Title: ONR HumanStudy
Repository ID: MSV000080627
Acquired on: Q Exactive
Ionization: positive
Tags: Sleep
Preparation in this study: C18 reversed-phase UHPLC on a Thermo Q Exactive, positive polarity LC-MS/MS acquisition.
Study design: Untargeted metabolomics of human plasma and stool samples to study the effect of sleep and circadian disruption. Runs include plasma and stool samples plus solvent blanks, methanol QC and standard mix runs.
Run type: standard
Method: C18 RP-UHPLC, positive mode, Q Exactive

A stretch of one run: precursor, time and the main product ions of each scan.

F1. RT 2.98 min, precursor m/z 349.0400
strong (>30%): 330.0530 311.0798
medium (5-30%): 349.0421 333.0657 245.1059 156.0786 156.0113 127.0511 108.0454
weak (<5%): 339.0658 312.0864 261.0850 230.0467 154.0628 144.9570 92.0500

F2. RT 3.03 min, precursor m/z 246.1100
strong (>30%): 246.1106 124.0869
medium (5-30%): 230.1404 224.9599 176.9742 175.0751 87.0448
weak (<5%): 228.1261 221.1955 204.9687 201.9453 197.0764 194.9847 179.0920 169.0878 146.9630 54.9025

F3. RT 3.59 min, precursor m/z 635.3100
strong (>30%): 278.1894
medium (5-30%): 312.1218 279.1926 233.1322 117.0712 91.0540
weak (<5%): 313.1251 280.2004 234.1392 191.0855 105.0697 84.0814

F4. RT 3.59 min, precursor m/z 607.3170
strong (>30%): 278.1893
medium (5-30%): 279.1926 278.1608 233.1319 117.0710 105.0708 91.0541
weak (<5%): 580.3966 466.6736 447.1452 222.1574 191.0876 187.9078 172.1802 134.1168 92.8602 87.1175 85.8794 84.0813

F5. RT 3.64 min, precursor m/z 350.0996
strong (>30%): 350.0993
medium (5-30%): 334.1100
weak (<5%): 232.0038 185.8032 90.9767 89.9488 88.9857

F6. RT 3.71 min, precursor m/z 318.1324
strong (>30%): 318.1318 246.1120 244.0965
medium (5-30%): 290.1051 272.1314 247.1176 245.1024 228.1038 216.1045 209.1426

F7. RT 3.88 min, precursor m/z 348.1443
strong (>30%): 348.1443
medium (5-30%): 320.1164 292.1205 218.1208
weak (<5%): 105.1270

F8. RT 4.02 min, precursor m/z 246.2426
strong (>30%): 246.2424 124.0870
medium (5-30%): 230.1418 224.9611 176.9743
weak (<5%): 228.2350 228.1249 206.9506 204.9694 201.9450 194.9837 177.9689 163.0045 148.0882 128.9519 125.0914 123.0825 101.0603 98.0964 87.0444

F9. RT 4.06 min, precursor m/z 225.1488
strong (>30%): 225.1483 163.0045 162.0071 161.9694 143.9968 117.9797 84.9596
medium (5-30%): 208.9464 203.9378 184.9876 179.9825 179.9556 161.9460 158.0811 143.9609 140.9975 132.9668 116.9719 115.9643 114.9562 102.9702 90.9775

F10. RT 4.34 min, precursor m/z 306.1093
strong (>30%): 306.1091 220.9059
medium (5-30%): 255.8837 243.9254 238.9200 202.8986
weak (<5%): 270.0110 262.0476 90.9774

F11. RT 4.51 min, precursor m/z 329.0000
strong (>30%): 98.9855
medium (5-30%): 265.9041 237.9124 176.9922 174.9949
weak (<5%): 306.8760 284.0954 283.8603 275.7602 264.9109 263.9083 257.1071 207.1269 141.0245 124.0892 116.9965

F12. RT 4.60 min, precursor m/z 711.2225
strong (>30%): 398.0908
medium (5-30%): 417.1046 416.1012 399.0939 370.0594 334.0953 316.0847
weak (<5%): 439.1166 400.0953 388.0704 371.0631 360.0749 346.0955 328.0845 317.0876 298.0735

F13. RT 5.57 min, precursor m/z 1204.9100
strong (>30%): 184.0734 146.9819 86.0965
weak (<5%): 696.5318 691.2627 638.6205 266.8488 198.0905 146.0257 125.0006 111.1179 107.0858 104.1078 95.0859 81.0703 71.0740 69.0705 67.0552 57.0706

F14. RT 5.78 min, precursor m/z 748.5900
strong (>30%): 184.0734
medium (5-30%): 185.0765 86.0964
weak (<5%): 387.1416 367.7488 186.0801 164.0087 143.1824 125.0013 76.9520 73.0292 71.0863 60.0815

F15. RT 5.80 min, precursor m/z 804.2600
strong (>30%): 237.0791 146.9818
medium (5-30%): 623.4998 239.0757 238.0797 184.0735 86.0964
weak (<5%): 747.4948 621.4857 312.0981 311.0970 225.0433 223.0639 181.0709 109.1010 95.0854 93.0698 81.0700 71.0857 71.0731 67.0546 57.0703

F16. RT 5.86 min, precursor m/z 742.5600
strong (>30%): 184.0734
medium (5-30%): 146.9819 86.0964
weak (<5%): 683.5089 185.0792 184.0511 125.0014 95.0864 85.1013 71.0857 60.0816 57.0703

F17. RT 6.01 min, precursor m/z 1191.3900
strong (>30%): 184.0733 146.9818 86.0964
medium (5-30%): 185.0791
weak (<5%): 564.0256 525.9648 198.0918 170.9061 128.9135 109.1019 97.1017 95.0861 85.1019 83.0861 81.0704 81.0637 71.0863 69.0705 67.0548 57.0706 55.9056

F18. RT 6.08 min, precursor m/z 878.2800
strong (>30%): 237.0790 184.0734
medium (5-30%): 238.0795 146.9818 86.0964
weak (<5%): 626.5287 355.0770 311.0980 305.9815 239.0808 238.0570 237.0451 225.0447 223.0666 185.0771 181.0734 163.0620 125.0007 104.1073 95.0863 81.0703 60.0814

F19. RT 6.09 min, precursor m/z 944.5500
strong (>30%): 146.9818 86.0964
medium (5-30%): 625.5275
weak (<5%): 809.5919 674.7225 333.8118 241.9395 123.1182 109.1023 95.0863 85.1017 81.0704 67.0548 65.9720 57.0707

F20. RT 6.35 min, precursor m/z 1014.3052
strong (>30%): 359.0289 356.0705 355.0696 299.0607 237.0789 167.0556 91.0573
medium (5-30%): 429.0968 371.1091 361.0257 360.0276 357.0682 301.0591 300.0611 286.0148 285.0089 239.0983 239.0788 238.0837 225.0427 146.9837 73.0477

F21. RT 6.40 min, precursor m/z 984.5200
strong (>30%): 146.9819 86.0964
medium (5-30%): 378.7893 328.6957 285.0136 167.0568 91.0581
weak (<5%): 493.5853 257.3206 92.9451 57.0708

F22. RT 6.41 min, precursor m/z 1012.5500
strong (>30%): 146.9818 86.0964
medium (5-30%): 796.4852 645.9026 429.0954 359.0329 355.0763 355.0365 299.0633 237.0831 167.0565 139.1379 91.0583
weak (<5%): 958.7501 522.1237 180.2292 150.1292 95.0861 84.1084 64.9183 61.9785

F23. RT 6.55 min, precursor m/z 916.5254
strong (>30%): 146.9819 86.0965
medium (5-30%): 782.5726 781.5710 780.5659 597.4953
weak (<5%): 721.4904 599.5105 585.7469 522.4536 453.7452 210.8577 180.9169 165.8920 133.1516 95.0861 81.0705 71.0862 63.9239 57.0707

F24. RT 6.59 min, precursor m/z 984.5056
strong (>30%): 146.9819 86.0965
medium (5-30%): 780.5587 597.4919 452.9864 420.4324 359.0316 262.9706 167.0570 95.0865 91.0582
weak (<5%): 340.2312 104.1399 78.9864

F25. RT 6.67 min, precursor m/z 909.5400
strong (>30%): 146.9818 86.0964
medium (5-30%): 590.0925 543.0543 542.7167 358.7280 305.9853 301.6817 275.1201 184.0760 52.0271

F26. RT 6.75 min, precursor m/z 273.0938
strong (>30%): 273.0938
weak (<5%): 165.9723 150.1038 88.0762 87.0450 64.9324

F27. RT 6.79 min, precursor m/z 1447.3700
strong (>30%): 355.0757 146.9835 91.0572
medium (5-30%): 360.0315 359.0323 357.0714 356.0735 301.0635 299.0646 287.0110 286.0130 285.0130 251.9668 225.0449 167.0574 124.9969 86.0970 73.0473 64.0230

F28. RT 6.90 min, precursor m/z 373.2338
strong (>30%): 327.2266 90.9766
medium (5-30%): 373.2393 328.2351 298.0954 167.8219 107.1049 95.0864
weak (<5%): 78.0320

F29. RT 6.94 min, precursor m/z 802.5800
strong (>30%): 184.0734 146.9816 86.0963
medium (5-30%): 185.0781
weak (<5%): 621.4982 226.9540 107.0864 95.0861 91.9286 90.9775 81.0706 57.0707

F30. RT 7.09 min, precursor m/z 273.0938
strong (>30%): 273.0939
weak (<5%): 150.1044 97.0222 90.9769 87.0444 78.9323 67.0549

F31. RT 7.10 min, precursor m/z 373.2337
strong (>30%): 327.2265 90.9774
medium (5-30%): 373.2375 328.2336 280.0199 219.9071 196.0471 183.2315 69.0659 68.9223

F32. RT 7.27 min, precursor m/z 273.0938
strong (>30%): 273.0937
weak (<5%): 233.0783 150.1038 126.0857 111.9364 87.0447 86.0498 50.0397

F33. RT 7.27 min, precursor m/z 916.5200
strong (>30%): 146.9817 86.0964
medium (5-30%): 782.5649 780.5645 597.4938
weak (<5%): 862.5955 781.5687 722.4918 721.4851 598.4899 586.9391 164.9947 123.1178 123.1098 109.1017 95.0862 93.0706 85.1016 81.0704 71.0862 69.0706 67.0548

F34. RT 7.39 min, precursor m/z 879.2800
strong (>30%): 237.0789
medium (5-30%): 239.0804 238.0797 184.0733
weak (<5%): 312.1037 311.0972 299.0653 238.0571 225.0422 223.0632 181.0708 167.0576 163.0623 146.9817 91.0572 86.0963

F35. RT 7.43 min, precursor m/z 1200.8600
strong (>30%): 184.0760 146.9817 86.0963
medium (5-30%): 692.7147 625.5157
weak (<5%): 1179.4053 546.3594 499.0287 393.3844 259.0541 128.8757 81.0702 71.0862 69.1025 69.0250 57.0706

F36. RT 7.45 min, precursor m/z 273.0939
strong (>30%): 273.0936
weak (<5%): 150.1038 106.0870 102.0917 90.9772 87.0447

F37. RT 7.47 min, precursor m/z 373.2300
strong (>30%): 327.2266 90.9765
medium (5-30%): 328.2345 224.8720
weak (<5%): 213.9075

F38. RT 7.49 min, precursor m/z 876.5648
strong (>30%): 237.0788 146.9817
medium (5-30%): 184.0733 86.0963
weak (<5%): 809.6011 808.5852 625.5152 311.0960 299.0648 225.0460 223.0635 181.0711 163.0628 109.1023 95.0853 91.0580 83.0862 81.0699 71.0862 69.0703 67.0544 57.0706

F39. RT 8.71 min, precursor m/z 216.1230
strong (>30%): 194.9436
medium (5-30%): 216.1232 212.9540 200.1283 198.1125 193.9475 192.9485 176.9744 176.9324
weak (<5%): 203.9336 199.9986 194.9851 155.0721 151.9400 146.9626 128.9524 126.0928 87.0447 86.0607 84.9599 81.0343 70.0658
